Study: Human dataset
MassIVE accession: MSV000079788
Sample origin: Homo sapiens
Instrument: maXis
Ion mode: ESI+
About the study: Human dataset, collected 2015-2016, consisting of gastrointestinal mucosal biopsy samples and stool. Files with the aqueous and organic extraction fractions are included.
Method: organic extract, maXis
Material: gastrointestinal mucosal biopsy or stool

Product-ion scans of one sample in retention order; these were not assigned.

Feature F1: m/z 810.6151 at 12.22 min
95.088 31
125.003 29
146.986 999
147.988 36
184.077 927
185.080 59
208.001 32
341.307 31
467.263 38
526.331 29
603.548 27
605.560 246
606.566 131
625.526 62
627.544 468
628.548 194
629.554 126
751.541 423
752.544 227
753.544 60
808.599 46
810.615 563

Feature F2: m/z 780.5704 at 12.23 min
121.104 60
123.120 66
146.985 914
149.135 64
184.077 999
185.081 82
239.240 68
387.298 102
389.311 486
390.314 154
392.296 100
575.513 212
576.520 93
597.495 454
598.504 182
599.506 70
601.528 100
721.492 460
722.496 131
723.503 76
725.528 74
780.564 518

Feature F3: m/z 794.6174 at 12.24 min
125.005 41
146.987 33
164.013 24
184.077 999
185.080 210
186.082 133
187.084 21
589.569 24
605.558 58
606.565 63
607.575 24
655.575 45
735.545 72
736.542 31
790.639 29
791.644 28
794.620 43

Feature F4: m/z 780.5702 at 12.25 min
146.985 999
149.136 60
184.077 801
185.082 81
307.303 81
361.281 62
387.294 91
389.312 664
390.317 263
392.301 138
575.516 220
576.515 129
597.497 522
598.501 148
599.512 70
601.529 91
639.582 100
721.492 390
722.493 204
723.505 86
725.520 68
780.568 444

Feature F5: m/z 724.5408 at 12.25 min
95.087 61
107.089 73
119.089 109
121.104 96
133.103 118
135.122 123
184.077 504
185.082 194
185.140 76
203.184 208
263.245 60
266.290 128
269.235 134
279.273 267
307.308 128
337.279 331
361.281 999
362.283 345
364.268 401
365.271 90
580.538 64
583.517 126

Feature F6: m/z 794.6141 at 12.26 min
125.004 22
146.985 58
184.077 999
185.080 259
186.083 163
187.085 22
381.017 22
589.562 29
605.558 58
606.564 57
607.569 25
655.577 49
656.577 30
735.545 71
736.546 25
790.640 46
791.645 23
794.620 58

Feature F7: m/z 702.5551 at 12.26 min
109.103 102
135.120 124
184.077 451
219.209 117
265.257 90
266.283 99
279.271 240
280.271 163
282.289 82
308.301 111
313.277 201
337.280 802
338.283 104
339.295 999
340.298 290
364.269 252
365.266 82
438.304 127
559.520 95
561.541 109
563.543 144
564.551 84

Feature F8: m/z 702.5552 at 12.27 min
95.092 96
121.104 195
135.116 109
137.138 100
165.168 87
184.076 484
263.238 75
265.258 76
266.291 109
279.274 218
280.276 116
308.339 74
311.263 139
313.279 349
337.281 746
338.285 214
339.295 999
340.299 214
364.270 300
559.520 90
562.542 96
563.555 97

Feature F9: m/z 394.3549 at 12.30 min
106.069 12
116.974 6
134.100 138
134.176 6
135.104 9
145.003 6
161.876 6
167.038 6
184.077 9
210.132 6
219.861 6
240.122 6
248.956 7
282.224 10
322.261 16
323.268 28
323.306 6
324.270 9
338.773 8
346.248 6
361.897 8
394.355 999

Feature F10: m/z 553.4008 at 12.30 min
127.115 51
137.834 42
154.042 41
181.054 44
249.057 45
252.267 44
263.206 75
264.281 41
303.704 49
312.183 62
313.115 41
313.186 999
314.190 251
315.177 66
411.273 45
506.376 50
550.679 56
550.830 80
551.359 53
551.643 97
551.731 44
553.401 520

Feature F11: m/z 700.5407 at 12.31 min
95.089 86
121.106 42
135.121 55
149.135 90
155.012 61
184.077 81
245.231 43
261.268 37
263.245 71
266.290 69
279.273 149
311.266 64
313.281 93
337.280 999
338.281 272
339.296 307
340.301 56
364.271 167
390.278 50
438.307 40
559.519 87
561.544 55

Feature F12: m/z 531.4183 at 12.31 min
105.004 999
106.013 105
107.003 219
127.151 253
140.088 133
147.055 125
170.199 123
177.030 111
195.038 96
197.190 129
213.113 173
317.687 125
345.216 344
361.270 97
389.283 133
423.280 100
453.098 131
459.441 100
471.418 105
475.155 117
476.169 109
499.245 103

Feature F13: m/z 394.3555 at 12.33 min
94.070 5
106.068 8
126.027 6
134.099 175
135.104 23
137.128 5
184.078 8
212.931 5
216.833 5
252.186 8
276.194 5
282.224 7
314.760 5
322.260 26
323.267 55
324.271 11
356.233 6
363.097 6
365.036 6
368.943 6
387.947 5
394.356 999

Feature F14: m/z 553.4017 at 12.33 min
113.122 42
169.086 37
184.073 80
230.054 40
263.203 97
264.210 40
264.279 40
270.278 57
283.269 48
283.296 38
300.302 39
310.746 44
312.180 92
313.188 999
314.191 168
315.184 37
333.319 44
550.565 42
550.641 79
551.362 40
551.648 57
553.403 632

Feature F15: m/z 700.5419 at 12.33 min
95.088 41
107.088 41
123.118 54
149.139 41
155.014 33
163.151 47
184.076 67
263.241 38
266.287 57
279.274 92
306.290 43
313.275 59
337.281 999
338.284 209
339.297 288
340.301 35
364.269 181
365.272 68
438.304 42
559.522 64
560.515 52
561.534 55

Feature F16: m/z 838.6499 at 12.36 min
121.110 25
125.001 46
146.983 106
147.989 24
184.078 999
185.081 64
186.082 38
341.308 25
402.312 33
495.278 29
552.423 27
629.567 25
651.550 56
652.547 35
653.561 44
654.573 56
655.580 139
656.579 75
777.554 33
835.689 24
836.631 45
838.649 82

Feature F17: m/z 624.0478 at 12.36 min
331.961 24
393.980 27
415.981 23
476.005 31
478.003 51
540.018 135
558.029 48
622.044 999
624.047 27

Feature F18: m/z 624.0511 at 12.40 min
331.965 24
393.982 31
413.986 37
415.981 34
455.999 29
476.005 30
478.001 52
540.018 144
541.023 28
558.030 46
622.044 999
624.047 36

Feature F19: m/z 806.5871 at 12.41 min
111.123 59
135.118 65
146.986 999
184.078 689
335.338 64
385.282 189
420.334 71
467.263 71
504.365 61
601.535 158
603.544 64
605.562 251
606.570 70
623.513 277
624.517 167
625.531 118
627.546 478
747.508 188
748.513 156
749.525 119
751.539 420
806.584 288

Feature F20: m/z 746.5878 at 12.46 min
95.089 35
109.104 53
111.119 34
123.119 37
135.121 38
149.137 25
184.078 467
185.081 32
265.259 98
266.261 31
267.274 61
268.280 23
308.302 70
310.317 31
339.298 40
341.312 54
342.317 20
603.550 46
605.565 999
606.569 454
607.568 107

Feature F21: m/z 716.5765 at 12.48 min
104.112 74
121.104 73
123.118 82
129.093 73
138.138 67
139.084 67
184.078 999
205.061 69
239.245 187
265.255 66
284.290 71
339.297 162
340.304 112
378.284 148
404.270 71
480.347 64
575.520 119
575.555 105
577.531 335
579.546 78
714.454 88
714.507 112

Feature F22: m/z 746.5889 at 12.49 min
95.088 32
109.104 36
111.121 29
121.106 24
123.122 27
135.119 38
149.135 30
184.078 520
185.082 24
247.249 30
265.260 70
267.274 79
308.303 66
310.314 20
339.298 49
341.312 63
359.265 22
603.548 48
604.549 31
605.565 999
606.568 460
607.574 124

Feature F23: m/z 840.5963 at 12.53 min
94.974 113
104.113 99
125.002 167
146.983 275
151.152 98
184.078 999
185.083 185
185.128 96
267.276 120
269.281 90
337.287 93
341.315 105
402.312 156
417.271 93
653.559 123
654.574 116
655.579 697
656.587 661
659.620 117
778.566 173
837.647 237
838.640 165

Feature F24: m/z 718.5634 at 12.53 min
123.114 46
125.000 64
133.089 49
155.016 48
184.078 999
184.107 55
185.081 71
239.242 88
247.248 44
265.261 100
297.245 57
308.304 91
313.277 52
339.298 185
340.302 60
356.207 46
468.924 45
577.532 445
577.665 46
578.534 130
579.546 91
580.544 65

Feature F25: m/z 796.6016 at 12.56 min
93.074 46
107.089 46
131.093 36
146.986 85
157.024 40
164.818 45
184.077 999
185.079 63
335.256 37
340.297 63
363.292 51
369.345 93
605.562 143
607.569 57
608.573 46
628.531 43
655.583 168
656.579 110
657.594 74
735.541 37
751.548 61
789.633 42

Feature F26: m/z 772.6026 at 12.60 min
120.973 37
121.102 54
125.003 41
137.134 99
146.984 59
184.076 999
185.079 59
265.251 40
306.281 49
330.242 35
334.314 35
339.297 40
605.551 43
606.558 51
627.541 50
628.545 118
629.550 86
630.556 36
631.574 308
632.575 167
633.572 43
769.564 70

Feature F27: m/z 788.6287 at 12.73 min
125.003 29
184.077 999
185.078 59
265.258 32
339.294 22
341.312 25
352.289 28
605.559 286
606.561 123
788.630 73

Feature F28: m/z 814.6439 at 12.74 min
69.092 67
120.967 71
124.997 64
146.986 90
184.077 999
185.078 199
207.999 292
208.992 75
247.167 69
321.947 75
367.323 73
426.313 66
463.298 74
605.564 131
627.539 132
627.581 65
628.533 113
632.581 71
725.489 67
725.526 80
811.599 153
814.645 130

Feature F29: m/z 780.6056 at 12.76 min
107.091 204
122.110 104
125.009 149
147.118 107
149.101 117
162.142 105
184.079 813
203.182 144
225.169 107
307.304 99
335.343 138
336.344 135
358.324 110
361.285 360
362.283 219
385.277 141
389.313 999
390.318 438
392.293 156
420.339 152
639.579 219
736.555 107

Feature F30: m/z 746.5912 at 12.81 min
99.079 43
127.157 46
135.125 61
165.167 95
184.081 238
185.083 64
247.249 79
249.266 53
263.245 81
265.264 89
267.279 58
269.293 50
308.306 62
310.318 68
339.300 63
341.324 55
595.121 46
603.552 496
604.553 149
605.569 999
606.573 331
607.575 98

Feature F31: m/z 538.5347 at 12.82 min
167.191 21
192.778 25
236.245 33
239.242 37
247.251 31
252.278 132
253.279 47
254.265 23
256.273 50
262.271 21
264.277 999
264.319 36
265.281 165
266.287 32
282.288 246
283.297 37
408.802 22
520.528 43
521.534 30
535.351 45

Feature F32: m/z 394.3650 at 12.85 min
114.095 78
134.037 80
134.099 96
149.029 78
150.036 93
184.079 150
206.125 91
209.159 78
229.179 80
257.966 78
264.281 140
265.280 91
271.150 82
279.185 80
301.239 121
320.205 85
324.305 80
346.849 118
355.205 109
367.799 126
379.346 118
394.364 999

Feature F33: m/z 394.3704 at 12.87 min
110.123 117
118.086 109
134.104 222
135.108 90
147.069 91
156.992 111
184.083 330
185.098 104
186.026 86
206.128 93
231.245 120
236.146 102
242.980 104
249.125 117
255.789 91
264.288 264
272.145 136
323.279 122
334.307 167
335.209 102
392.228 91
394.369 999

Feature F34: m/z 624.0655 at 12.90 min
331.971 29
393.990 35
415.995 21
456.010 35
476.020 31
478.013 90
540.033 153
541.037 22
558.045 49
622.061 999
624.066 38

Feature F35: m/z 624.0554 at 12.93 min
351.973 21
393.985 33
415.985 25
456.004 24
476.009 30
478.006 50
540.024 145
558.035 54
622.051 999
624.057 35

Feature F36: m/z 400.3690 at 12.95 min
135.122 47
135.999 51
172.143 57
175.202 51
189.118 49
195.941 47
212.076 51
245.164 66
249.132 47
258.193 59
264.277 51
281.121 51
285.280 60
302.141 53
307.242 47
326.065 49
337.356 57
354.304 54
385.349 55
398.233 48
398.310 76
400.371 999

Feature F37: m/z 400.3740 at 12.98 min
115.974 116
116.978 150
119.090 152
133.070 125
151.085 114
173.143 125
184.086 123
193.005 114
254.944 141
255.174 156
257.970 114
262.279 118
269.158 161
298.233 103
311.203 132
311.305 107
311.964 139
313.198 110
385.424 105
397.340 107
398.320 127
400.377 999

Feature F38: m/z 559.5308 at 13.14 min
149.102 80
159.052 107
180.089 128
199.114 103
212.228 143
220.093 88
263.105 101
282.997 116
305.247 95
340.252 103
363.328 72
381.043 92
410.310 80
446.294 76
485.282 118
511.385 84
513.397 72
555.412 88
556.401 67
557.414 80
557.512 86
559.534 999

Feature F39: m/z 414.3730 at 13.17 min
68.047 60
109.099 69
121.103 106
146.108 90
146.911 77
166.095 100
172.117 77
183.185 65
184.066 90
210.050 65
244.169 64
261.114 70
263.145 82
264.268 73
279.282 64
313.186 62
327.206 92
328.224 68
371.248 89
412.252 69
412.365 78
414.372 999

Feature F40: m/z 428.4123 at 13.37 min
95.090 52
141.996 40
163.118 37
164.910 41
166.997 43
189.138 46
189.242 38
221.132 42
226.147 37
229.095 36
235.200 35
237.998 50
255.170 37
279.238 43
288.995 40
369.253 43
405.083 44
412.378 59
413.965 38
426.315 61
426.403 47
428.413 999

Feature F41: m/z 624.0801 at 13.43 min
291.961 21
333.974 24
393.998 37
414.008 26
416.007 42
456.021 28
476.028 50
478.025 63
540.044 114
541.051 21
558.060 44
559.057 22
622.075 999
622.176 27
624.084 36

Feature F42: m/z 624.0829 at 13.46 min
274.955 21
290.954 20
331.980 40
373.996 24
394.001 47
414.010 54
416.005 60
456.022 26
476.030 34
478.029 91
479.023 26
540.050 178
541.060 38
558.063 56
622.078 999
624.085 29

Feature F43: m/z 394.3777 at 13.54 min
123.050 84
134.108 99
135.107 108
143.008 73
144.056 75
156.116 79
158.982 217
186.997 70
190.916 85
195.133 80
215.160 89
234.134 90
244.202 104
247.137 109
264.293 96
302.311 92
307.214 75
323.282 75
325.011 89
365.274 94
373.226 80
394.375 999

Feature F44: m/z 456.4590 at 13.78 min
162.955 99
175.034 89
185.041 88
189.073 79
261.128 114
273.237 109
275.199 86
301.211 88
313.164 89
319.258 76
321.263 107
356.361 93
387.272 83
395.289 121
403.249 79
415.313 84
416.213 107
417.187 104
417.242 83
426.439 88
454.478 107
456.459 999

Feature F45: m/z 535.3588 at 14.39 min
116.021 112
158.973 97
159.053 87
170.062 83
199.065 108
199.085 100
214.091 100
217.088 95
219.888 131
263.963 87
279.155 97
285.837 85
288.008 81
401.315 106
412.087 95
453.800 106
471.315 91
478.280 114
532.792 85
533.367 125
533.406 85
535.361 999

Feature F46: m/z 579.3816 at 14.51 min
93.050 78
136.034 126
162.094 112
290.141 76
291.107 95
293.251 63
315.159 105
316.166 99
327.254 67
340.984 101
346.176 82
364.334 93
445.072 105
445.189 97
454.236 76
505.357 97
575.401 91
576.470 114
577.343 51
577.420 192
579.384 999

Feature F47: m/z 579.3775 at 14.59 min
184.075 102
227.096 64
243.089 95
255.063 77
273.105 74
287.157 89
309.910 67
336.927 86
343.242 75
345.241 63
349.220 94
373.247 116
443.095 85
508.271 85
518.019 81
561.335 103
576.441 72
576.522 70
577.228 97
577.405 63
577.553 64
579.380 999

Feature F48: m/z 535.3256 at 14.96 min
139.037 133
166.104 138
176.069 147
186.020 131
233.075 138
234.954 140
255.062 98
261.107 114
271.146 145
271.277 103
283.178 107
291.130 103
299.124 98
305.806 119
331.954 121
351.002 119
363.793 142
396.369 138
423.835 117
482.420 140
532.375 159
535.325 999

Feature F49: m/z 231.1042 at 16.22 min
51.900 94
105.060 95
107.053 337
124.075 185
134.061 94
145.083 114
148.073 999
149.058 406
150.096 134
159.166 105
167.056 105
171.061 95
172.071 317
187.102 97
189.099 205
190.079 160
190.105 109
191.078 129
198.077 99
205.149 106
215.074 112
231.105 330

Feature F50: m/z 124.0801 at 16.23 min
91.050 95
93.054 76
95.057 75
100.906 89
106.058 79
107.053 192
108.038 76
109.066 100
109.088 116
110.075 70
121.077 135
122.083 62
124.080 999

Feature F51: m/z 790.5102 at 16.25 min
124.992 24
135.107 44
163.139 23
184.062 999
185.065 65
226.938 37
247.228 26
265.241 23
267.247 32
339.268 30
341.283 35
352.260 42
603.496 24
605.512 432
606.516 182
607.520 41
788.569 72

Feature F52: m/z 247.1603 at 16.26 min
107.058 90
124.084 999
125.086 73
148.083 275
149.086 36
165.109 126
189.107 36
206.134 21

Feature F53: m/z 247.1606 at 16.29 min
107.059 97
124.084 999
125.088 93
148.083 406
149.085 71
165.109 129
166.108 25
189.110 47
206.135 21

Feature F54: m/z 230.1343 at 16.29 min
59.908 113
107.062 125
119.057 125
122.073 115
122.085 123
124.086 490
125.094 107
131.057 135
132.065 103
143.962 105
147.085 113
148.084 931
149.076 100
150.076 98
157.064 176
172.082 430
172.109 125
173.068 146
189.110 451
190.096 180
214.113 145
230.132 999

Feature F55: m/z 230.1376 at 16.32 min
96.939 135
107.059 326
118.965 151
121.075 102
132.054 97
132.961 119
135.965 100
144.059 134
148.086 442
149.084 174
161.972 97
170.070 99
172.087 209
182.958 115
184.885 115
187.924 119
189.110 301
190.117 157
191.118 181
213.113 114
215.115 102
230.136 999

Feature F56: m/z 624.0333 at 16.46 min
331.952 23
393.968 40
415.971 22
455.988 32
475.994 45
477.988 65
540.005 140
558.015 49
622.029 999
624.031 21

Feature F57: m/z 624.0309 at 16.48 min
393.969 34
413.974 30
455.987 38
475.994 32
477.988 51
540.005 133
541.010 20
558.016 45
622.029 999
624.034 26

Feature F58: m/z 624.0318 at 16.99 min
393.968 27
413.975 23
455.985 27
475.992 32
477.987 52
540.005 121
558.014 40
622.028 999
624.031 24

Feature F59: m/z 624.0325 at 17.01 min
393.968 33
413.975 23
455.985 23
475.991 30
477.987 53
540.004 109
558.014 45
622.029 999
624.031 23
